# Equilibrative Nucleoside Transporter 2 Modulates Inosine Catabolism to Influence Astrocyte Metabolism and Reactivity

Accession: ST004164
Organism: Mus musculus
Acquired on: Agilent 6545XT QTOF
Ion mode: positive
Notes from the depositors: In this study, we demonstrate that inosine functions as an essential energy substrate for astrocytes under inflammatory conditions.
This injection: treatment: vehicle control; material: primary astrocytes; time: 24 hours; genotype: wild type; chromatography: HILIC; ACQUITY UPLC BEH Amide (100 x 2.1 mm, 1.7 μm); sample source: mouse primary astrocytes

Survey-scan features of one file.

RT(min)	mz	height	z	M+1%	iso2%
2.65	447.344	3.1e2	-	-	-
2.66	143.118	8.9e2	-	-	-
2.66	124.076	6.6e2	-	-	-
2.66	153.091	5.4e2	-	-	-
2.66	125.096	3.9e2	-	-	-
2.66	202.105	3.4e2	-	-	-
2.66	435.106	2.9e2	-	-	-
2.67	223.977	1.0e3	-	-	-
2.67	195.122	4.0e2	-	-	-
2.68	114.037	1.3e3	-	-	-
2.68	152.070	8.0e2	-	-	-
2.68	222.113	7.7e2	-	-	-
2.68	413.265	4.7e2	-	-	-
2.68	185.119	2.9e2	-	-	-
2.68	88.039	5.9e2	-	-	-
2.68	195.138	5.1e2	-	-	-
2.68	152.108	3.5e2	-	-	-
2.69	123.055	9.9e2	-	-	-
2.69	136.994	3.1e2	-	-	-
2.70	266.123	8.8e2	-	-	-
2.70	295.000	7.8e2	-	-	-
2.70	225.132	5.7e2	-	-	-
2.70	112.095	3.8e2	-	-	-
2.70	105.954	3.7e2	-	-	-
2.70	250.987	3.3e2	-	-	-
2.70	98.072	3.0e2	-	-	-
2.71	103.124	3.6e2	-	-	-
2.71	102.128	3.4e2	-	-	-
2.72	773.075	8.4e2	-	-	-
2.72	163.976	6.6e2	-	-	-
2.72	110.059	5.9e2	-	-	-
2.72	795.056	5.1e2	-	-	-
2.72	127.086	4.9e2	-	-	-
2.72	501.065	4.8e2	-	-	-
2.72	670.041	3.8e2	-	-	-
2.73	108.012	1.1e3	-	-	-
2.73	420.014	1.1e3	-	-	-
2.73	128.018	8.2e2	-	-	-
2.73	153.101	6.4e2	-	-	-
2.73	545.028	5.9e2	-	-	-
2.73	242.133	4.3e2	-	-	-
2.73	525.043	3.5e2	-	-	-
2.73	135.080	3.2e2	-	-	-
2.73	127.025	6.4e2	-	-	-
2.73	189.086	3.6e2	-	-	-
2.73	149.096	3.3e2	-	-	-
2.74	398.032	1.1e3	-	-	-
2.74	91.054	1.0e3	-	-	-
2.74	119.049	7.8e2	-	-	-
2.75	123.044	1.2e3	-	-	-
2.75	251.982	5.3e2	-	-	-
2.75	121.064	4.8e2	-	-	-
2.75	147.044	4.4e2	-	-	-
2.76	108.080	5.5e2	-	-	-
2.76	95.049	5.4e2	-	-	-
2.76	288.289	4.7e2	-	-	-
2.76	435.987	4.2e2	-	-	-
2.76	237.194	3.9e2	-	-	-
2.76	198.087	3.4e2	-	-	-
2.76	181.086	3.3e2	-	-	-
2.76	239.223	2.6e2	-	-	-
2.77	124.076	5.4e2	-	-	-
2.77	157.169	5.3e2	-	-	-
2.77	342.237	3.9e2	-	-	-
2.77	276.101	3.8e2	-	-	-
2.77	82.914	3.5e2	-	-	-
2.78	174.160	6.6e2	-	-	-
2.78	55.054	6.4e2	-	-	-
2.78	153.138	5.7e2	-	-	-
2.78	441.995	5.5e2	-	-	-
2.78	479.952	3.9e2	-	-	-
2.78	112.090	3.5e2	-	-	-
2.78	316.982	1.3e3	-	-	-
2.78	359.124	5.3e2	-	-	-
2.78	266.233	4.7e2	-	-	-
2.78	198.112	4.0e2	-	-	-
2.78	335.106	3.8e2	-	-	-
2.78	457.969	3.6e2	-	-	-
2.79	130.098	6.7e2	-	-	-
2.79	155.117	5.2e2	-	-	-
2.79	98.060	4.2e2	-	-	-
2.79	567.010	2.8e2	-	-	-
2.80	115.087	3.6e2	-	-	-
2.80	143.154	3.5e2	-	-	-
2.81	263.167	7.4e2	-	-	-
2.81	103.955	7.4e2	-	-	-
2.81	332.956	7.2e2	-	-	-
2.81	463.978	6.0e2	-	-	-
2.81	169.133	2.9e2	-	-	-
2.83	201.933	2.9e2	-	-	-
2.92	128.953	8.7e2	-	-	-
2.92	91.054	4.5e2	-	-	-
2.92	342.232	4.0e2	-	-	-
2.93	165.054	1.0e3	-	-	-
2.93	226.091	7.3e2	-	-	-
2.93	116.082	7.1e2	-	-	-
2.93	182.082	1.2e3	-	-	-
2.93	85.028	9.6e2	-	-	-
2.93	241.154	9.1e2	-	-	-
2.93	123.045	7.3e2	-	-	-
